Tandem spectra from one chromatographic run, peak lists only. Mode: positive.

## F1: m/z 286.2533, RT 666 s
113.035 ... 27
116.860 ... 7
123.112 ... 14
138.086 ... 6
153.153 ... 10
159.133 ... 13
168.159 ... 10
169.057 ... 14
170.093 ... 19
173.226 ... 13
182.004 ... 10
188.123 ... 6
201.257 ... 6
226.218 ... 19
237.925 ... 10
244.153 ... 10
268.330 ... 100
269.157 ... 50
278.194 ... 10
280.088 ... 12
281.109 ... 20
282.019 ... 11

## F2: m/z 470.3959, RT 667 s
161.205 ... 9
168.073 ... 18
257.173 ... 6
303.262 ... 19
304.291 ... 5
309.376 ... 5
324.389 ... 5
330.368 ... 4
349.347 ... 13
364.330 ... 7
371.406 ... 100
381.406 ... 6
388.301 ... 5
397.345 ... 25
410.373 ... 10
411.305 ... 6
412.308 ... 7
427.750 ... 15
438.374 ... 31
442.469 ... 5
452.263 ... 27
453.352 ... 27

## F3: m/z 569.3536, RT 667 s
132.163 ... 8
171.185 ... 14
175.178 ... 21
199.177 ... 20
247.241 ... 8
255.201 ... 30
309.134 ... 8
349.104 ... 11
379.333 ... 14
399.456 ... 19
402.268 ... 16
403.301 ... 12
446.427 ... 19
458.376 ... 23
463.716 ... 20
487.197 ... 11
511.520 ... 17
537.282 ... 26
543.472 ... 20
550.701 ... 78
551.350 ... 58
552.497 ... 100

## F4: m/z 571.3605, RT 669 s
208.078 ... 3
223.150 ... 5
259.257 ... 15
272.310 ... 5
287.182 ... 9
301.197 ... 3
305.237 ... 3
364.116 ... 100
371.329 ... 3
372.311 ... 7
399.760 ... 2
404.423 ... 3
405.335 ... 3
436.748 ... 6
468.132 ... 74
468.966 ... 3
486.191 ... 3
494.294 ... 3
513.300 ... 11
553.382 ... 16
554.511 ... 9
562.948 ... 21

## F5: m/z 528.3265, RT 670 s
105.145 ... 2
121.043 ... 6
129.169 ... 2
131.043 ... 100
147.129 ... 2
193.155 ... 2
197.099 ... 42
199.120 ... 3
207.161 ... 15
209.106 ... 26
223.144 ... 10
225.107 ... 64
235.173 ... 4
251.134 ... 55
287.114 ... 5
301.185 ... 70
303.226 ... 7
327.224 ... 6
329.183 ... 17
355.243 ... 8
405.224 ... 69
433.263 ... 3

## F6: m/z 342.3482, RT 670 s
109.921 ... 91
125.930 ... 78
163.973 ... 95
164.188 ... 100
179.231 ... 77
201.194 ... 86
226.158 ... 83
236.095 ... 92
270.012 ... 83
272.255 ... 87
279.833 ... 95

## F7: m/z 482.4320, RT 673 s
130.054 ... 100
175.115 ... 80
283.180 ... 1
308.327 ... 44
381.379 ... 2
409.457 ... 1
465.441 ... 2

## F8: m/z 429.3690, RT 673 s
131.086 ... 37
149.151 ... 19
155.999 ... 19
165.017 ... 50
197.830 ... 21
217.105 ... 25
263.169 ... 100
269.169 ... 19
274.038 ... 18
290.334 ... 20
301.701 ... 23
312.298 ... 40
338.383 ... 30
377.452 ... 21

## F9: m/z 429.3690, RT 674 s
165.045 ... 14
185.187 ... 7
243.125 ... 7
262.185 ... 8
263.081 ... 26
271.149 ... 7
285.247 ... 15
308.336 ... 11
309.241 ... 17
311.265 ... 100
312.290 ... 13
345.194 ... 9
359.251 ... 8
369.048 ... 26
370.850 ... 18
372.942 ... 7
387.353 ... 14
388.304 ... 12
393.316 ... 31
394.272 ... 10
411.343 ... 46
412.218 ... 13

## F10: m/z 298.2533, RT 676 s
297.150 ... 1
297.217 ... 1
297.244 ... 9
297.280 ... 86
298.082 ... 1
298.161 ... 4
298.194 ... 1
298.204 ... 1
298.254 ... 100
298.283 ... 22
298.305 ... 1
298.319 ... 1

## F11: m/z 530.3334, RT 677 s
131.003 ... 100
132.007 ... 74
133.004 ... 10
197.038 ... 35
198.051 ... 35
198.994 ... 13
207.060 ... 11
208.038 ... 13
209.062 ... 10
225.079 ... 34
226.065 ... 49
227.083 ... 15
251.084 ... 29
252.082 ... 51
253.072 ... 25
301.106 ... 24
302.118 ... 54
303.133 ... 35
330.143 ... 10
331.139 ... 9
406.200 ... 40
407.200 ... 64

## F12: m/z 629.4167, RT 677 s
227.251 ... 19
303.259 ... 11
307.348 ... 24
322.345 ... 12
323.400 ... 23
333.308 ... 11
344.221 ... 12
380.236 ... 11
415.301 ... 10
416.342 ... 19
451.517 ... 12
460.478 ... 10
515.369 ... 12
542.464 ... 15
551.243 ... 9
569.250 ... 30
570.506 ... 38
571.315 ... 80
572.618 ... 9
601.428 ... 18
611.220 ... 100
612.210 ... 30

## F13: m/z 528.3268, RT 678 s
105.065 ... 2
121.017 ... 10
129.047 ... 2
131.019 ... 100
197.073 ... 50
207.052 ... 16
209.068 ... 9
211.110 ... 1
223.057 ... 10
225.095 ... 59
235.185 ... 3
251.107 ... 59
287.116 ... 8
301.125 ... 67
301.797 ... 4
303.081 ... 8
327.194 ... 6
329.245 ... 11
355.259 ... 10
405.198 ... 55
405.815 ... 2
433.317 ... 3

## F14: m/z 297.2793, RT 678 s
296.146 ... 1
296.238 ... 29
297.147 ... 1
297.216 ... 1
297.244 ... 7
297.279 ... 100
297.340 ... 1

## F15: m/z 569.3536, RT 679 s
295.237 ... 12
296.181 ... 18
297.183 ... 1
339.244 ... 2
340.238 ... 5
401.266 ... 42
402.258 ... 100
455.305 ... 3
511.252 ... 1
551.331 ... 3

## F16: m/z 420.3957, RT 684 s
93.037 ... 4
100.070 ... 4
100.113 ... 17
104.978 ... 3
121.101 ... 4
131.053 ... 100
185.791 ... 5
190.930 ... 4
191.075 ... 4
228.166 ... 4
283.263 ... 7
318.019 ... 5
324.321 ... 4
345.740 ... 4
376.375 ... 4
392.237 ... 10

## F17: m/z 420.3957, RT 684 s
111.143 ... 4
130.981 ... 67
181.168 ... 4
212.129 ... 4
238.240 ... 4
252.125 ... 11
253.278 ... 7
254.279 ... 16
283.272 ... 17
304.280 ... 6
317.187 ... 4
333.166 ... 4
336.370 ... 4
337.293 ... 5
345.267 ... 8
346.279 ... 59
360.340 ... 9
378.249 ... 5
385.317 ... 7
392.326 ... 7
402.305 ... 42
403.296 ... 100

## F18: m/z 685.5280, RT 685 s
227.222 ... 46
255.180 ... 27
256.162 ... 18
311.356 ... 27
429.783 ... 21
516.064 ... 33
518.193 ... 33
526.685 ... 18
562.974 ... 36
570.384 ... 42
571.410 ... 19
591.348 ... 19
601.386 ... 20
614.872 ... 25
625.508 ... 82
626.545 ... 25
647.584 ... 59
648.621 ... 77
649.641 ... 31
664.585 ... 34
667.118 ... 100
668.210 ... 47

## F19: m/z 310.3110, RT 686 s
72.022 ... 7
109.120 ... 6
114.070 ... 17
128.131 ... 22
129.146 ... 5
135.126 ... 5
142.076 ... 33
156.082 ... 34
157.127 ... 5
170.145 ... 27
184.104 ... 19
198.243 ... 17
212.160 ... 8
226.175 ... 12
227.236 ... 7
240.279 ... 12
247.254 ... 26
248.271 ... 9
254.240 ... 14
265.255 ... 10
266.265 ... 7
310.309 ... 100

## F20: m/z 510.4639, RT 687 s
159.114 ... 2
336.317 ... 83
337.365 ... 3
437.345 ... 100
438.072 ... 5
478.397 ... 1
492.515 ... 1

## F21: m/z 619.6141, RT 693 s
227.173 ... 6
295.161 ... 7
310.246 ... 100
315.189 ... 19
337.314 ... 12
339.318 ... 7
341.266 ... 7
419.234 ... 8
452.178 ... 11
482.984 ... 10
497.288 ... 8
520.403 ... 5
528.286 ... 5
559.464 ... 7
560.573 ... 6
561.415 ... 13
583.337 ... 5
585.259 ... 6
600.615 ... 6
601.455 ... 35
602.438 ... 38
610.608 ... 6

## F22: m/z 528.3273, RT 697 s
115.003 ... 2
117.045 ... 13
129.082 ... 3
131.037 ... 23
193.075 ... 1
197.051 ... 2
199.018 ... 2
209.083 ... 1
225.088 ... 3
235.108 ... 100
251.126 ... 2
301.172 ... 3
311.108 ... 4
405.255 ... 3
511.399 ... 3

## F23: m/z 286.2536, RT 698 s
90.079 ... 8
102.004 ... 4
103.100 ... 4
123.157 ... 12
125.145 ... 4
133.082 ... 14
136.157 ... 8
158.179 ... 11
172.143 ... 10
182.126 ... 28
185.163 ... 5
202.150 ... 11
204.049 ... 20
207.223 ... 8
208.219 ... 3
210.116 ... 14
212.196 ... 14
226.202 ... 24
243.226 ... 14
258.173 ... 31
268.289 ... 100
269.232 ... 71

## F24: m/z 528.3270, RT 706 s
114.992 ... 2
116.988 ... 13
119.073 ... 2
129.003 ... 3
130.999 ... 22
197.122 ... 2
199.092 ... 2
209.036 ... 2
225.059 ... 2
233.275 ... 1
235.082 ... 100
251.063 ... 2
301.110 ... 2
311.111 ... 6
313.123 ... 1
327.128 ... 1
329.226 ... 1
355.171 ... 2
405.155 ... 1
433.214 ... 1
511.414 ... 1

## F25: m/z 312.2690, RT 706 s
311.259 ... 24
311.316 ... 25
311.360 ... 1
312.081 ... 1
312.178 ... 5
312.270 ... 100
312.321 ... 12
312.361 ... 2

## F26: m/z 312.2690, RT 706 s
77.089 ... 18
98.073 ... 15
102.032 ... 17
114.036 ... 31
115.032 ... 32
128.040 ... 22
139.052 ... 20
154.099 ... 42
199.198 ... 40
227.238 ... 28
228.017 ... 15
236.271 ... 19
241.231 ... 32
244.234 ... 18
255.221 ... 64
265.087 ... 25
266.330 ... 28
267.233 ... 24
270.284 ... 26
294.113 ... 100
295.271 ... 77
297.924 ... 16

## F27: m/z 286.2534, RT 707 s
87.956 ... 23
102.138 ... 20
116.085 ... 17
131.041 ... 43
160.112 ... 16
168.087 ... 44
182.024 ... 11
184.176 ... 15
198.062 ... 34
202.113 ... 34
211.264 ... 38
212.051 ... 21
214.130 ... 26
226.141 ... 35
227.113 ... 35
230.015 ... 13
244.186 ... 100
250.089 ... 27
251.199 ... 23
258.135 ... 29
268.331 ... 82
280.108 ... 16

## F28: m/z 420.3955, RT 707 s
234.080 ... 56
241.816 ... 51
329.366 ... 48
346.677 ... 51
392.236 ... 100
402.316 ... 54

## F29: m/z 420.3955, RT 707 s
195.151 ... 47
196.188 ... 15
228.163 ... 12
253.230 ... 29
254.270 ... 23
275.917 ... 16
282.014 ... 14
296.253 ... 13
300.271 ... 19
311.238 ... 15
314.346 ... 18
324.227 ... 15
332.387 ... 26
343.204 ... 12
376.405 ... 21
384.358 ... 22
385.261 ... 37
388.352 ... 15
392.328 ... 47
393.248 ... 12
402.415 ... 100
403.281 ... 73

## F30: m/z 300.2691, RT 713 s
299.168 ... 1
299.258 ... 32
299.280 ... 1
299.314 ... 14
300.092 ... 1
300.145 ... 16
300.175 ... 10
300.269 ... 100
300.293 ... 1
300.313 ... 3

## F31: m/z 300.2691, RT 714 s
125.086 ... 5
131.085 ... 2
132.011 ... 2
156.154 ... 9
159.196 ... 22
160.034 ... 3
168.167 ... 11
175.205 ... 9
186.200 ... 3
198.249 ... 2
200.084 ... 4
214.190 ... 5
232.108 ... 5
243.214 ... 14
254.168 ... 15
258.186 ... 15
259.050 ... 4
264.313 ... 2
266.173 ... 3
282.350 ... 100
283.212 ... 99
285.301 ... 4

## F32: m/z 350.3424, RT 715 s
100.107 ... 90
135.173 ... 5
137.112 ... 3
143.106 ... 3
149.063 ... 6
168.080 ... 5
171.072 ... 29
179.174 ... 2
182.143 ... 9
196.227 ... 12
210.215 ... 16
218.127 ... 44
224.154 ... 10
233.200 ... 36
238.171 ... 10
251.298 ... 13
252.217 ... 8
266.261 ... 10
268.225 ... 100
280.289 ... 14
294.280 ... 11
332.354 ... 7

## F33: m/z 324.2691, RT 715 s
323.257 ... 22
323.294 ... 1
324.089 ... 1
324.178 ... 3
324.269 ... 100
324.299 ... 2
324.318 ... 5

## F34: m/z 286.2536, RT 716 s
86.111 ... 5
98.033 ... 9
109.150 ... 10
113.099 ... 12
123.147 ... 12
124.165 ... 7
131.077 ... 18
132.174 ... 15
178.199 ... 6
182.205 ... 13
188.070 ... 22
190.003 ... 6
210.053 ... 5
213.239 ... 5
226.185 ... 21
227.036 ... 7
240.277 ... 12
250.114 ... 20
268.277 ... 100
269.256 ... 29
277.847 ... 16
279.023 ... 11

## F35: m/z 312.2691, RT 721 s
311.258 ... 20
311.316 ... 14
312.084 ... 1
312.179 ... 4
312.269 ... 100
312.296 ... 1
312.316 ... 5
312.362 ... 2

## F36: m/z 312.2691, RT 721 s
93.985 ... 6
96.089 ... 9
143.139 ... 18
144.140 ... 28
158.178 ... 12
179.123 ... 38
200.227 ... 18
212.156 ... 17
214.177 ... 5
220.271 ... 18
227.188 ... 17
228.196 ... 47
237.186 ... 19
241.190 ... 14
252.745 ... 49
258.713 ... 26
266.151 ... 33
270.114 ... 11
277.327 ... 58
284.280 ... 36
294.312 ... 85
295.273 ... 100

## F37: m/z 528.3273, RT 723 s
114.955 ... 1
117.027 ... 13
119.076 ... 1
121.008 ... 2
129.011 ... 3
131.009 ... 40
193.116 ... 2
197.119 ... 2
199.028 ... 2
207.075 ... 8
209.139 ... 6
225.102 ... 5
235.094 ... 100
251.091 ... 3
301.108 ... 2
311.120 ... 7
313.177 ... 8
329.209 ... 1
355.182 ... 2
405.191 ... 3
433.273 ... 2
510.181 ... 2

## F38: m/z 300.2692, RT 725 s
299.169 ... 1
299.258 ... 25
299.315 ... 26
300.094 ... 1
300.146 ... 15
300.176 ... 7
300.207 ... 1
300.240 ... 2
300.269 ... 100
300.313 ... 3

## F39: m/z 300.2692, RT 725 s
112.121 ... 6
138.034 ... 3
145.083 ... 3
160.856 ... 4
188.171 ... 3
201.186 ... 17
202.040 ... 5
216.248 ... 17
232.238 ... 8
237.244 ... 21
239.163 ... 27
241.273 ... 4
243.208 ... 10
257.000 ... 14
259.192 ... 15
264.173 ... 4
265.108 ... 8
268.015 ... 6
282.184 ... 38
283.295 ... 100
295.023 ... 9
296.225 ... 4

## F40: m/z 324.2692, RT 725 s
323.226 ... 4
323.257 ... 18
324.091 ... 1
324.176 ... 3
324.269 ... 100
324.298 ... 1
324.318 ... 3

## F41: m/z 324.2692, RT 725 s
88.088 ... 16
133.056 ... 12
141.135 ... 12
161.210 ... 8
174.157 ... 11
210.220 ... 10
212.260 ... 21
215.236 ... 8
225.060 ... 25
228.152 ... 30
238.256 ... 7
240.281 ... 14
262.220 ... 8
263.257 ... 8
264.303 ... 11
268.266 ... 19
281.307 ... 17
282.093 ... 22
296.170 ... 16
306.334 ... 100
307.330 ... 71
310.367 ... 9

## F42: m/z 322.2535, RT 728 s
321.242 ... 14
322.082 ... 1
322.162 ... 3
322.254 ... 100
322.285 ... 1
322.301 ... 2
322.323 ... 1
322.341 ... 1

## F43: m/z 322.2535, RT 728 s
105.038 ... 36
106.012 ... 38
122.074 ... 22
123.148 ... 18
144.076 ... 23
197.240 ... 16
198.156 ... 36
199.166 ... 36
212.205 ... 18
224.013 ... 18
224.995 ... 24
238.219 ... 17
251.226 ... 38
252.196 ... 21
265.203 ... 21
266.316 ... 86
279.148 ... 21
280.196 ... 79
294.228 ... 30
296.163 ... 23
304.216 ... 71
305.165 ... 100

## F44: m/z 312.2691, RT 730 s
311.257 ... 16
311.295 ... 10
311.318 ... 4
312.086 ... 1
312.178 ... 4
312.269 ... 100
312.297 ... 5
312.324 ... 2
312.362 ... 2

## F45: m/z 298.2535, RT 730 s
297.151 ... 1
297.241 ... 6
297.279 ... 2
298.082 ... 1
298.161 ... 4
298.190 ... 1
298.203 ... 1
298.254 ... 100
298.290 ... 1
298.310 ... 25
298.336 ... 1

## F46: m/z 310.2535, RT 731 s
114.030 ... 11
124.957 ... 11
128.048 ... 6
129.163 ... 16
140.059 ... 9
142.144 ... 14
149.065 ... 15
151.147 ... 13
156.195 ... 24
170.162 ... 12
186.146 ... 17
212.044 ... 14
215.883 ... 8
223.176 ... 6
233.293 ... 6
240.253 ... 29
250.243 ... 7
265.255 ... 8
268.284 ... 16
275.330 ... 56
292.258 ... 36
293.257 ... 100

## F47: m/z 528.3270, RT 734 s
117.075 ... 2
129.032 ... 2
131.035 ... 100
147.001 ... 8
184.070 ... 18
197.113 ... 2
207.084 ... 13
209.064 ... 13
223.116 ... 2
225.044 ... 17
235.083 ... 20
251.059 ... 4
283.244 ... 97
290.152 ... 65
301.115 ... 4
303.144 ... 1
309.312 ... 2
313.090 ... 1
329.206 ... 3
361.311 ... 1
405.293 ... 3
510.365 ... 3

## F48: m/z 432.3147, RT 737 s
132.048 ... 92
163.928 ... 36
231.821 ... 37
265.178 ... 100
283.265 ... 76
400.114 ... 40
430.490 ... 40

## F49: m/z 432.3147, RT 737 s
131.034 ... 6
131.971 ... 100
133.020 ... 9
259.016 ... 10
263.916 ... 8
265.201 ... 18
266.245 ... 13
283.226 ... 39
296.247 ... 8
311.376 ... 6
315.274 ... 7
326.181 ... 6
336.713 ... 8
349.352 ... 8
362.385 ... 6
374.361 ... 6
397.253 ... 26
400.221 ... 11
401.410 ... 9
414.396 ... 42
415.303 ... 44
432.315 ... 17

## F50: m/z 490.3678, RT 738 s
116.082 ... 7
263.305 ... 7
291.301 ... 7
321.386 ... 9
322.323 ... 26
323.261 ... 100
324.151 ... 21
325.295 ... 18
339.323 ... 7
340.373 ... 9
354.379 ... 7
358.387 ... 12
370.235 ... 13
376.160 ... 8
391.201 ... 14
403.358 ... 14
434.327 ... 12
437.273 ... 10
448.394 ... 15
456.556 ... 9
472.490 ... 35
473.245 ... 10

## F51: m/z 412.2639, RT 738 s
229.228 ... 8
245.208 ... 9
271.309 ... 18
281.285 ... 8
295.269 ... 22
297.137 ... 7
310.377 ... 11
313.210 ... 55
329.380 ... 10
330.254 ... 51
334.286 ... 26
336.414 ... 100
341.406 ... 8
342.353 ... 8
352.369 ... 9
366.280 ... 8
370.313 ... 14
380.348 ... 17
384.322 ... 11
393.273 ... 17
394.262 ... 36
395.295 ... 22

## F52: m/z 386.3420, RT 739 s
105.100 ... 14
109.059 ... 17
119.095 ... 14
123.155 ... 14
135.097 ... 18
147.091 ... 16
149.162 ... 14
165.210 ... 14
177.122 ... 20
179.213 ... 18
205.247 ... 19
259.181 ... 41
260.094 ... 18
261.212 ... 41
287.297 ... 18
304.260 ... 100
316.257 ... 19
324.270 ... 25
342.321 ... 25
367.277 ... 45
368.264 ... 39
369.194 ... 16

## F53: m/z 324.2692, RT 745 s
323.257 ... 15
324.096 ... 1
324.177 ... 3
324.194 ... 1
324.270 ... 100
324.326 ... 4

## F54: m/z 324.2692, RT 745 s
86.059 ... 6
121.880 ... 12
138.053 ... 6
146.159 ... 6
183.045 ... 6
194.003 ... 6
199.183 ... 7
203.892 ... 10
215.096 ... 6
226.178 ... 6
237.245 ... 6
238.098 ... 6
239.239 ... 12
242.145 ... 10
245.273 ... 10
253.251 ... 7
254.216 ... 8
263.203 ... 7
265.045 ... 6
268.110 ... 18
306.215 ... 94
307.174 ... 100

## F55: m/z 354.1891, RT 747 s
103.044 ... 17
123.116 ... 6
179.115 ... 5
220.210 ... 7
227.980 ... 100
230.168 ... 4
240.230 ... 5
265.125 ... 6
270.188 ... 8
271.298 ... 16
272.117 ... 6
296.022 ... 6
308.288 ... 10
312.116 ... 4
313.036 ... 4
322.337 ... 7
324.147 ... 8
336.300 ... 22
337.224 ... 11
338.324 ... 5
339.180 ... 8
340.257 ... 5

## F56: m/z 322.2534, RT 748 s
321.241 ... 13
321.326 ... 1
322.082 ... 1
322.163 ... 3
322.225 ... 2
322.254 ... 100

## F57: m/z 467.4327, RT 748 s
233.172 ... 6
277.045 ... 7
296.332 ... 50
300.242 ... 23
301.047 ... 16
331.379 ... 7
333.123 ... 6
335.237 ... 6
337.284 ... 7
342.962 ... 10
346.099 ... 12
347.273 ... 84
363.221 ... 8
378.446 ... 10
383.308 ... 10
385.257 ... 8
397.216 ... 12
409.115 ... 24
417.459 ... 11
439.399 ... 7
449.306 ... 100
450.312 ... 18

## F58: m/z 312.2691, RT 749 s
311.256 ... 11
311.294 ... 19
312.084 ... 1
312.178 ... 4
312.269 ... 100
312.298 ... 7
312.324 ... 2
312.361 ... 2

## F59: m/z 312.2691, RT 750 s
111.011 ... 20
142.992 ... 16
157.177 ... 25
179.104 ... 8
183.237 ... 11
186.031 ... 16
188.087 ... 9
199.104 ... 29
202.231 ... 27
206.181 ... 16
213.185 ... 15
228.122 ... 31
247.273 ... 45
252.169 ... 11
253.253 ... 8
255.246 ... 23
266.272 ... 25
267.226 ... 25
270.291 ... 19
284.137 ... 65
294.186 ... 100
295.132 ... 98

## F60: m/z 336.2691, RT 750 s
335.207 ... 1
335.257 ... 23
335.341 ... 3
336.086 ... 1
336.175 ... 3
336.208 ... 1
336.237 ... 2
336.269 ... 100
336.323 ... 13

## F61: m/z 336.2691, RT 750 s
135.121 ... 6
195.225 ... 6
196.188 ... 11
222.280 ... 6
226.149 ... 8
228.843 ... 8
238.260 ... 12
252.195 ... 14
254.204 ... 18
256.215 ... 32
266.201 ... 15
279.292 ... 7
293.290 ... 6
294.156 ... 10
294.836 ... 6
301.303 ... 18
304.221 ... 7
307.311 ... 6
308.297 ... 19
318.226 ... 14
319.218 ... 100
325.143 ... 6

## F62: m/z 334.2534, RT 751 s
278.190 ... 1
334.254 ... 100

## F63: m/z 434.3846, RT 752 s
100.112 ... 57
125.156 ... 4
146.882 ... 4
160.855 ... 4
209.160 ... 4
279.914 ... 4
289.038 ... 4
289.065 ... 5
299.062 ... 6
311.296 ... 100
322.838 ... 4
348.670 ... 4
421.272 ... 4
427.117 ... 4
434.387 ... 6

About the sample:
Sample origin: Homo sapiens
MS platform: LTQ Orbitrap Velos
Strain: HEK293T-ACE2
Material: cells
Treatment: SARS-CoV-2 infection (USA-WA1/2020)
Study: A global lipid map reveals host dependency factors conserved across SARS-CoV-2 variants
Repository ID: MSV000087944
